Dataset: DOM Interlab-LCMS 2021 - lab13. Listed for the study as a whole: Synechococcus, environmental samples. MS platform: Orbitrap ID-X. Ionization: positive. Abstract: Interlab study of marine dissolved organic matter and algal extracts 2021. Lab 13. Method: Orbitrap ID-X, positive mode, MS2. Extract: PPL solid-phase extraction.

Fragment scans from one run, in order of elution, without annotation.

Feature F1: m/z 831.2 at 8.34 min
+++, above 50% of base peak:
444.6 173.5 116.2 315.4
++, 10-50%:
543.8 614.9 301.4 445.6 544.8 615.9 346.5 102.2 245.4 686.0

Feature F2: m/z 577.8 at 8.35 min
+++, above 50% of base peak:
543.8 577.8 577.8 561.8
++, 10-50%:
561.8 543.8 525.7 511.7 577.9 546.8 529.7 493.7 529.7 497.7

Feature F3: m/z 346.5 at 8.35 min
+++, above 50% of base peak:
346.5 176.2
++, 10-50%:
194.3 128.2 110.2 159.2 328.5 158.2 61.1 329.5
+, below 10%:
298.5 346.6 111.2 297.4

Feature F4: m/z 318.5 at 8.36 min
+++, above 50% of base peak:
265.4 301.4 251.4 318.6 255.4 241.4
++, 10-50%:
191.3 223.4 259.4 213.3 233.3 137.2 259.4 205.3

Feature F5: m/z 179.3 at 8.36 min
+++, above 50% of base peak:
179.3 133.2 81.1
++, 10-50%:
105.2 119.2 91.1 151.3 95.1 81.2 179.2 137.2 161.3 79.1 109.2

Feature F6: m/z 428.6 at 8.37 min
+++, above 50% of base peak:
411.6 379.5 393.5 393.6 361.5 333.5 351.5 365.5
++, 10-50%:
319.4 361.5 301.4 379.6 347.5 428.6

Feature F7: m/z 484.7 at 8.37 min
+++, above 50% of base peak:
451.6 419.6 437.6 433.6 437.6 391.6 451.6
++, 10-50%:
401.6 469.7 131.2 419.5 373.5 391.5 359.5

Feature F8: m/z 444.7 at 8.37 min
+++, above 50% of base peak:
409.6 395.5 395.6 409.6 377.5
++, 10-50%:
349.5 349.5 331.5 317.5 367.5 427.6 427.6 377.5 335.4

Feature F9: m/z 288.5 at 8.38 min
+++, above 50% of base peak:
239.4
++, 10-50%:
121.2 203.3 193.3 221.3 175.3
+, below 10%:
179.3 111.2 137.2 101.1 211.3 157.3 185.3 123.2

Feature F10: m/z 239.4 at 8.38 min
+++, above 50% of base peak:
239.4 207.3 179.3
++, 10-50%:
123.2 239.4 175.3 161.3 121.2 203.3 193.3 111.2 221.3 137.2 133.2

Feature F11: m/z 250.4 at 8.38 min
+++, above 50% of base peak:
250.4
++, 10-50%:
190.3 97.2 191.3 162.3 69.1 162.3 134.2
+, below 10%:
176.3 172.3 182.2 148.3 57.1 94.2

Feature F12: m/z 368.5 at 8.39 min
+++, above 50% of base peak:
262.4
++, 10-50%:
294.4 368.5 263.4
+, below 10%:
333.5 287.4 336.5 220.3 304.4 351.5 351.5 291.4 319.4 368.6

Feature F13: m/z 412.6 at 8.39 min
+++, above 50% of base peak:
395.6 377.5 363.5 317.5 345.5 335.5
++, 10-50%:
349.5 303.4 412.6 299.4 285.4 257.4 377.6 271.4

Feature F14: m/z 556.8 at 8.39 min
+++, above 50% of base peak:
556.9 521.7
++, 10-50%:
489.7 507.7 461.6 522.7 521.7 429.6 475.6 539.7 521.8 457.6 493.7 443.6

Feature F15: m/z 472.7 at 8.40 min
+++, above 50% of base peak:
437.6 423.6 405.6 377.5 455.6
++, 10-50%:
345.5 359.5 363.5 419.6 437.7 395.6 391.5 409.6 438.6

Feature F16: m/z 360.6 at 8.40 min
+++, above 50% of base peak:
293.4 163.2 167.2 261.4
++, 10-50%:
153.2 195.3 107.2 247.4 233.3 215.3 325.5 121.2 275.4 294.4

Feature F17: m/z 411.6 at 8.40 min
+++, above 50% of base peak:
377.5 395.6 363.5 317.5 345.5
++, 10-50%:
335.5 349.5 333.5 273.4 331.5 289.4 303.4 377.6 257.4

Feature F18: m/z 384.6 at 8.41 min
+++, above 50% of base peak:
349.5 367.5 307.5 335.5 367.5 307.4 335.4 317.5 289.4 289.4
++, 10-50%:
349.5 275.4 229.3 247.3

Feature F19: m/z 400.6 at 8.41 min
+++, above 50% of base peak:
353.5 367.5 335.5 307.4 325.5 353.5 367.5 275.4 293.4 307.5 335.4 289.4
++, 10-50%:
275.4 279.4

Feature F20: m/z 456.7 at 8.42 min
+++, above 50% of base peak:
421.6 407.6 439.6 389.5
++, 10-50%:
407.5 439.6 361.5 131.2 329.5 421.6 379.6 361.5 343.5 403.6

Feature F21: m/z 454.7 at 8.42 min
+++, above 50% of base peak:
422.7 437.6 419.6 405.6 359.5 419.6 377.5 387.5
++, 10-50%:
454.7 327.4 391.6 341.5 345.5 401.6

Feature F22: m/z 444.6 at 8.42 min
+++, above 50% of base peak:
395.5 409.6 377.5 395.6 349.5 409.6 427.6 377.5
++, 10-50%:
349.5 367.5 335.4 317.5 427.6 289.4

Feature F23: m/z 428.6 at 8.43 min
+++, above 50% of base peak:
381.5 395.6 363.5 413.6 335.5 303.4
++, 10-50%:
353.5 317.5 321.5 381.5 367.5 349.5 377.5 275.4

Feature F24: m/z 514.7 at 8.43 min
+++, above 50% of base peak:
479.7 479.8 465.6 447.6 479.7 419.6 497.7
++, 10-50%:
480.7 387.5 461.7 447.6 461.6 433.6 465.6

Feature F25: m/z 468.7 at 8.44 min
+++, above 50% of base peak:
433.6 451.6 419.6 401.6 373.5
++, 10-50%:
419.6 451.6 468.7 391.6 341.5 415.6 405.6 433.6 433.7

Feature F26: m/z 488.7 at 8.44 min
+++, above 50% of base peak:
439.6 421.6 453.6 453.7 393.5 421.6 361.5 375.5 173.5
++, 10-50%:
379.5 403.6 407.5 435.6 333.5

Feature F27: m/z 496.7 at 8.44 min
+++, above 50% of base peak:
479.7 461.6 496.8 461.7 447.6 429.6 401.6 479.7
++, 10-50%:
443.6 419.6 429.6 173.5 433.6 447.6

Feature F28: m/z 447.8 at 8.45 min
+++, above 50% of base peak:
447.8
++, 10-50%:
216.4 429.7 447.6 184.3
+, below 10%:
447.7 381.5 170.3 173.5 447.6 430.7 210.4 431.6 399.5

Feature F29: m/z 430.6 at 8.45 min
+++, above 50% of base peak:
383.5 365.5 337.5 365.5 397.6 305.4 383.6 323.4 173.5 355.5 337.5 305.4
++, 10-50%:
397.5 333.5

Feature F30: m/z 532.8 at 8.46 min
+++, above 50% of base peak:
480.8 462.7
++, 10-50%:
337.6 465.6 498.8 497.7 532.9 515.7 532.7 498.7 483.7 405.5 515.7 387.5
